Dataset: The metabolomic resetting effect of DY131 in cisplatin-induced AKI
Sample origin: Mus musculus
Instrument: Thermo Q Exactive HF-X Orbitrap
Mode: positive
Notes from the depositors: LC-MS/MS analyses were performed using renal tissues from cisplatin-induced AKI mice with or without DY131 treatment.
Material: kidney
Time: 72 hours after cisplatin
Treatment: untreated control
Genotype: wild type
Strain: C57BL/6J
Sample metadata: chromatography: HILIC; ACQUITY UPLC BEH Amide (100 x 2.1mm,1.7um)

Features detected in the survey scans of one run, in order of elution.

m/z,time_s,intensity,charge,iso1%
117.1,492,2.1e4,-,-
251.1,492,2.1e4,-,-
161.1,492,1.5e4,-,-
443.0,493,8.7e4,-,-
310.2,493,5.3e4,-,-
272.1,494,1.9e5,-,-
399.1,494,1.6e5,1,23
425.0,494,1.5e5,-,-
426.0,494,6.9e4,-,-
238.0,494,4.4e4,-,-
221.0,494,3.4e4,-,-
205.1,495,3.0e5,-,-
240.1,495,2.5e5,-,-
605.3,495,1.5e5,-,-
225.2,495,9.6e4,-,-
370.1,495,8.3e4,-,-
113.1,496,8.3e4,-,-
284.2,496,7.0e4,-,-
366.1,496,5.6e4,-,-
304.1,497,2.5e5,-,-
140.0,497,1.4e5,-,-
427.1,497,9.7e4,-,-
325.1,497,3.7e4,-,-
159.1,497,3.5e4,-,-
183.4,498,3.0e5,-,-
381.0,498,1.1e5,-,-
219.1,498,7.1e4,-,-
209.2,498,5.0e4,-,-
155.1,498,3.9e4,-,-
166.0,499,1.8e5,-,-
441.0,499,7.0e4,-,-
261.0,500,9.6e4,-,-
405.0,501,2.0e5,-,-
238.1,501,1.3e5,-,-
340.0,501,1.1e5,-,-
329.2,501,5.4e4,-,-
127.1,501,3.7e4,-,-
208.2,502,3.0e5,-,-
141.1,502,1.3e5,-,-
255.1,502,6.9e4,-,-
